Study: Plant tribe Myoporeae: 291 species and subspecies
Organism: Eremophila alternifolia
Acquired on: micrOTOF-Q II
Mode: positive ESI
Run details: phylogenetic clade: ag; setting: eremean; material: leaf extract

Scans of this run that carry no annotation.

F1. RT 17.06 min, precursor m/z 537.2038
Abundant [over 20%]: 519.1999; 337.0717; 165.1275; 137.1320
Less abundant [5 to 20%]: 520.2012; 183.1377; 138.1368; 109.0996; 95.0858; 81.0693

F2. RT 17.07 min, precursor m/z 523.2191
Abundant [over 20%]: 323.0880; 166.1306; 165.1281; 137.1315
Less abundant [5 to 20%]: 505.2584; 183.1409; 147.1197; 138.1342; 107.0871; 81.0720

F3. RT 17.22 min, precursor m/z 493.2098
Abundant [over 20%]: 165.1278
Less abundant [5 to 20%]: 475.2073; 285.0642; 255.0560; 209.0586; 166.1305; 147.1142; 105.0690
Low abundance [up to 5%]: 184.0691; 177.1494

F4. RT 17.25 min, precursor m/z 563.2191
Abundant [over 20%]: 165.1288
Less abundant [5 to 20%]: 356.1456; 355.0829; 313.0750; 295.0567; 207.0262; 166.1296; 147.1140; 137.1291; 107.0840

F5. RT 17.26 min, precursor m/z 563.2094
Abundant [over 20%]: 165.1281
Less abundant [5 to 20%]: 563.2159; 355.0839; 296.0620; 295.0540; 249.1459; 166.1323; 137.1286
Low abundance [up to 5%]: 222.1583; 107.0850

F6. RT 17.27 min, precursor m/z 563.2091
Abundant [over 20%]: 165.1278
Less abundant [5 to 20%]: 355.0749; 295.0640; 166.1383; 147.1147; 137.1309; 107.0863; 81.0691
Low abundance [up to 5%]: 355.1662; 207.0274

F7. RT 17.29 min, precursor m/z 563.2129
Abundant [over 20%]: 295.0531; 166.1325; 165.1278
Less abundant [5 to 20%]: 475.2193; 355.0790; 219.0271; 217.0749; 147.1169; 137.1385; 106.0819

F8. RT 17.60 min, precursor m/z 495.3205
Abundant [over 20%]: 459.3118; 123.0420; 109.1002; 105.0323
Less abundant [5 to 20%]: 460.3051; 385.2764; 263.2366; 179.0716; 165.1262; 135.1144

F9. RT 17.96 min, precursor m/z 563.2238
Abundant [over 20%]: 295.0592; 165.1270; 147.1179
Less abundant [5 to 20%]: 383.1625; 313.1048; 296.0606; 267.0580; 249.1474; 166.1379; 137.1275

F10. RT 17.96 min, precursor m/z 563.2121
Abundant [over 20%]: 295.0570; 165.1273
Less abundant [5 to 20%]: 401.1539; 355.1443; 355.0882; 313.0702; 296.1051; 166.1309; 147.1151; 137.1276

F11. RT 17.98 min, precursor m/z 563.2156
Abundant [over 20%]: 295.0605; 165.1269
Less abundant [5 to 20%]: 381.1603; 355.0849; 313.0729; 296.0691; 249.1423; 207.0311; 166.1286; 147.1159

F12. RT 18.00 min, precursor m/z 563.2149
Abundant [over 20%]: 295.0581; 165.1278
Less abundant [5 to 20%]: 383.1540; 355.0808; 313.0727; 267.0630; 207.0259; 166.1340; 147.1138; 107.0872
